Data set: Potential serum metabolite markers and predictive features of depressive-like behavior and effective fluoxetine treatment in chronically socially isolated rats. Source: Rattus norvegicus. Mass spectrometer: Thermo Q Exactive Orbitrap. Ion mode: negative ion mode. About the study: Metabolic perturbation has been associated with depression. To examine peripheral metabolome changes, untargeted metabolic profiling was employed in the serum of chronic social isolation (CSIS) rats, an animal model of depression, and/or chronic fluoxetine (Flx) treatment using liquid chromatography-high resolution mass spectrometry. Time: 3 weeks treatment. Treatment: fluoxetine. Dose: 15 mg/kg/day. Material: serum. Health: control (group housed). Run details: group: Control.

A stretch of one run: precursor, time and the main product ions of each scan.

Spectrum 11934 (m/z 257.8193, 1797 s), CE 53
dominant, above 30% of base peak: 51.5215 / 69.7053 / 74.9121 / 81.5965 / 82.8545 / 146.0777 / 192.6580

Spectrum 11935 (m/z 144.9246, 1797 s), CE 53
dominant, above 30% of base peak: 56.4909 / 58.8216 / 73.8411 / 128.4938

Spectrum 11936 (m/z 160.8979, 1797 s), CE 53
dominant, above 30% of base peak: 52.2050 / 85.1718 / 90.4921 / 91.9740 / 138.2790

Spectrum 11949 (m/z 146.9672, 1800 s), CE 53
minor, below 5%: 61.3632 / 66.1890 / 78.6913 / 89.0258 / 104.8298 / 123.2319 / 135.5198 / 140.3223 / 141.4541
dominant, above 30% of base peak: 61.9883

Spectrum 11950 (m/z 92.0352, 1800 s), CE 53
intermediate, 5-30%: 52.2860 / 53.6557 / 61.6042 / 63.4773 / 64.3366 / 78.7158 / 80.4728 / 87.6581
dominant, above 30% of base peak: 92.0352

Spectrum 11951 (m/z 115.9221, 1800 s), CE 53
dominant, above 30% of base peak: 61.4919 / 68.5146 / 94.9870

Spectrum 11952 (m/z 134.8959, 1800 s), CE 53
intermediate, 5-30%: 79.1715
dominant, above 30% of base peak: 89.6629 / 134.8962

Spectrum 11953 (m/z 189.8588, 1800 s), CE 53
dominant, above 30% of base peak: 61.9882 / 61.9925 / 123.5050 / 143.8666

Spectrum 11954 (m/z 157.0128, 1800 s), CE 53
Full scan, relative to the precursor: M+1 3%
dominant, above 30% of base peak: 55.9241 / 77.0550 / 77.8963 / 89.0250 / 91.9750 / 127.0812

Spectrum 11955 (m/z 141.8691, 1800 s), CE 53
dominant, above 30% of base peak: 53.9430 / 57.0403 / 57.2320 / 63.0364 / 75.7276 / 79.1724 / 101.1761 / 102.1737 / 129.3919

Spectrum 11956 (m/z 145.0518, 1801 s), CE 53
dominant, above 30% of base peak: 55.1966 / 55.7877 / 78.8686 / 88.2440 / 91.9740 / 93.1386 / 93.1706 / 97.2479 / 114.0264

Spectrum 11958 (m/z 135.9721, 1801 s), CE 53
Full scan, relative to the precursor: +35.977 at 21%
dominant, above 30% of base peak: 56.9581 / 93.4623 / 94.6465 / 115.8235

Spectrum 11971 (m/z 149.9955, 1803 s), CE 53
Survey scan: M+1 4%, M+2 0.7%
dominant, above 30% of base peak: 53.0653 / 97.9917 / 104.8776 / 113.1268 / 149.9957

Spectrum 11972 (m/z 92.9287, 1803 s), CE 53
dominant, above 30% of base peak: 57.6378 / 61.6361 / 72.6565

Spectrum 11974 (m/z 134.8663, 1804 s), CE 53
intermediate, 5-30%: 68.9015 / 99.9267
dominant, above 30% of base peak: 134.8671

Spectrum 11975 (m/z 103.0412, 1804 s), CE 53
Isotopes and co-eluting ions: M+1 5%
dominant, above 30% of base peak: 53.3460 / 54.3648 / 54.7456 / 60.8404 / 63.5403 / 69.8103

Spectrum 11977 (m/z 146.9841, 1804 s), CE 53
minor, below 5%: 53.0095 / 68.9883 / 86.0947 / 89.0249 / 95.9837 / 125.9310
dominant, above 30% of base peak: 61.9882

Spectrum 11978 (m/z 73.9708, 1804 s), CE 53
dominant, above 30% of base peak: 50.9329 / 54.4450 / 55.2176 / 61.7575 / 65.0038 / 67.9161 / 70.7897

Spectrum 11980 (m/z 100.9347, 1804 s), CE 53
dominant, above 30% of base peak: 57.1515 / 63.5984 / 69.2863 / 77.2317

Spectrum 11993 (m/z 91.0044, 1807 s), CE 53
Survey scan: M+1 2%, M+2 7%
dominant, above 30% of base peak: 52.6098

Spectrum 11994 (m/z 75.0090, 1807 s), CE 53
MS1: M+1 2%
intermediate, 5-30%: 50.1982 / 51.7181 / 54.0734 / 56.4650 / 57.1801 / 59.0089 / 59.2333 / 62.7320 / 63.6159 / 63.7750 / 64.6959 / 64.8582 / 65.0712 / 65.1427 / 66.4197 / 67.3744 / 70.3902
dominant, above 30% of base peak: 75.0090

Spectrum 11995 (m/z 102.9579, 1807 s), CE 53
dominant, above 30% of base peak: 59.0139 / 63.4087 / 76.5821 / 78.2839 / 84.2949 / 86.3132

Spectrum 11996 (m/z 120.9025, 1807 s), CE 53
dominant, above 30% of base peak: 53.0266 / 62.2339

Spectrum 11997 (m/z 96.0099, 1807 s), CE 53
dominant, above 30% of base peak: 51.9245 / 52.8080 / 53.8619 / 68.0143 / 79.5092 / 91.9740

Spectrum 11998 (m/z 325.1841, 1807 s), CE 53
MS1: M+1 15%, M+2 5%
dominant, above 30% of base peak: 183.0126 / 183.1448 / 325.1854

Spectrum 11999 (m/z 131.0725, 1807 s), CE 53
dominant, above 30% of base peak: 51.2976 / 54.0394 / 57.5906 / 66.3504 / 71.6848 / 83.3835 / 87.9792 / 91.9752 / 120.6898

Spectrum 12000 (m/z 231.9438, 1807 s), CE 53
dominant, above 30% of base peak: 55.0153 / 61.9881 / 117.2294 / 176.4622

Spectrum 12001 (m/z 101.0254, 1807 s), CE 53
dominant, above 30% of base peak: 68.9202 / 91.9753

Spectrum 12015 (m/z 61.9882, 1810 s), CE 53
dominant, above 30% of base peak: 61.9883

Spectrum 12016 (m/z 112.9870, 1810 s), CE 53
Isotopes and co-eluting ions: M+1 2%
intermediate, 5-30%: 51.3610 / 52.6907 / 53.0619 / 59.2908 / 77.6212
dominant, above 30% of base peak: 68.9959

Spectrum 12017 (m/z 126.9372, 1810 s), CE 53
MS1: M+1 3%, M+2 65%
dominant, above 30% of base peak: 61.5667 / 62.9107 / 64.1934 / 65.2746 / 71.5497 / 82.9467 / 95.4619

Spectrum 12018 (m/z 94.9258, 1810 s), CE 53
dominant, above 30% of base peak: 52.2006 / 55.7577 / 59.1757 / 59.2063 / 77.4683 / 80.9717 / 80.9764 / 81.3091 / 83.6458 / 90.1455 / 94.9261

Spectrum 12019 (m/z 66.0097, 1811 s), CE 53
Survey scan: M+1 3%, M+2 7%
minor, below 5%: 55.0538
dominant, above 30% of base peak: 66.0097

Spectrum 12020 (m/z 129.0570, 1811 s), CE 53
dominant, above 30% of base peak: 68.2721 / 74.4465 / 78.4362 / 84.9435 / 106.6035

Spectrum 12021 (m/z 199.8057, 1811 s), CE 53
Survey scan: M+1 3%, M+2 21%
dominant, above 30% of base peak: 57.7789 / 78.6735 / 162.8402 / 164.8371 / 199.8063

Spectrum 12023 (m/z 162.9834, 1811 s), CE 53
dominant, above 30% of base peak: 61.9884 / 66.0095 / 102.9057 / 121.9901

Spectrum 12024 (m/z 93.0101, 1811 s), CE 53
dominant, above 30% of base peak: 51.4803 / 55.5629 / 65.0147 / 86.8219

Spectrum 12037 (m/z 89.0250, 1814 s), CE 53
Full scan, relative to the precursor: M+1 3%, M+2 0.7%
minor, below 5%: 71.0139 / 87.0093
dominant, above 30% of base peak: 89.0251

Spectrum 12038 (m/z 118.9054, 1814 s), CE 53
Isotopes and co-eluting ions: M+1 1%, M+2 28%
dominant, above 30% of base peak: 50.5112 / 81.9120 / 103.7903 / 110.8171

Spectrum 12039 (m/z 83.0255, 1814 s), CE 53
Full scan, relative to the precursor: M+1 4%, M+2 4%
intermediate, 5-30%: 57.0955 / 61.0996
dominant, above 30% of base peak: 63.1843 / 83.0255

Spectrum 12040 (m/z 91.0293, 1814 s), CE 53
dominant, above 30% of base peak: 57.2596 / 58.6979 / 63.4299

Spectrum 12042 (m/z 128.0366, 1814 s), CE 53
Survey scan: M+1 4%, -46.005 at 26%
dominant, above 30% of base peak: 55.0716 / 65.1898 / 66.4245 / 71.5639 / 72.2466 / 74.5397 / 83.3982 / 111.3625 / 113.9339 / 128.0365

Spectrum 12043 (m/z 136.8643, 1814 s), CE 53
dominant, above 30% of base peak: 54.9095 / 92.8893 / 93.0355 / 136.8645

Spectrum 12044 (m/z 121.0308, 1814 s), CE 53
dominant, above 30% of base peak: 53.1379 / 54.6119 / 63.1644 / 64.7086 / 64.8544 / 68.4362 / 74.5952 / 80.0453 / 114.0323 / 121.0312

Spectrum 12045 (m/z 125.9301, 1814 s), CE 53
dominant, above 30% of base peak: 63.0274 / 75.0122 / 91.8737 / 91.9726 / 125.9305

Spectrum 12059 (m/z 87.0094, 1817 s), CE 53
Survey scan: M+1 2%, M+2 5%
dominant, above 30% of base peak: 71.9146 / 87.0094

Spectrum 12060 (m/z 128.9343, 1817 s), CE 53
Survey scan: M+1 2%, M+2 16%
dominant, above 30% of base peak: 54.1094 / 62.9582 / 84.9435 / 85.5759

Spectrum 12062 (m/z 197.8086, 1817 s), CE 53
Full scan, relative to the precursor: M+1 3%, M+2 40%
intermediate, 5-30%: 52.6406 / 96.7171 / 99.0033 / 177.3726
dominant, above 30% of base peak: 162.8405

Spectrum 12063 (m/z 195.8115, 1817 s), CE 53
intermediate, 5-30%: 56.6769 / 60.4172 / 64.5904 / 64.8331 / 105.8857 / 110.6594 / 134.5266 / 172.8179
dominant, above 30% of base peak: 160.8432

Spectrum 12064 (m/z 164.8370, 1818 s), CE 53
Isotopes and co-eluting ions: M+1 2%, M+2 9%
dominant, above 30% of base peak: 59.4484 / 62.5743 / 82.2571 / 90.9169 / 164.8381

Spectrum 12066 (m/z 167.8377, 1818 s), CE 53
dominant, above 30% of base peak: 50.7919 / 51.0206 / 56.9572 / 66.1620 / 76.5395 / 79.8101 / 95.7214 / 132.8699

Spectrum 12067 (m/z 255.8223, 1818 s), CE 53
dominant, above 30% of base peak: 59.3624 / 69.8748 / 75.4066 / 219.8473

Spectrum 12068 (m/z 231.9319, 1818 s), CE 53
dominant, above 30% of base peak: 52.9430 / 102.0992 / 124.8833 / 132.1600 / 137.0304

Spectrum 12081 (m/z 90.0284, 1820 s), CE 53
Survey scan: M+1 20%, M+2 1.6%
intermediate, 5-30%: 67.2831 / 84.9499
dominant, above 30% of base peak: 90.0285

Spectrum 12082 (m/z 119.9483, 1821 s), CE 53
minor, below 5%: 55.0616 / 76.8794 / 86.8748 / 119.9501
dominant, above 30% of base peak: 61.9883

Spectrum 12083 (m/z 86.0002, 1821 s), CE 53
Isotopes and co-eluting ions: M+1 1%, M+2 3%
intermediate, 5-30%: 63.3923 / 65.0941
dominant, above 30% of base peak: 86.0001

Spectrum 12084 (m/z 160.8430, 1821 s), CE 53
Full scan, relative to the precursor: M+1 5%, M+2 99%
dominant, above 30% of base peak: 55.1599 / 63.3682 / 83.4955 / 109.1415 / 111.6418 / 160.8434

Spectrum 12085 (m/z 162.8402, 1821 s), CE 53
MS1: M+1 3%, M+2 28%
intermediate, 5-30%: 73.4071
dominant, above 30% of base peak: 60.6708 / 61.9883 / 80.7907 / 140.6196 / 162.8402

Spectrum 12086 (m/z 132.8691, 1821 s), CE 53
intermediate, 5-30%: 53.9170 / 91.9761 / 92.8766
dominant, above 30% of base peak: 132.8693

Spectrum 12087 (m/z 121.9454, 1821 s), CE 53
intermediate, 5-30%: 50.7137 / 56.5370 / 76.2522 / 84.1738 / 92.2360
dominant, above 30% of base peak: 61.9883
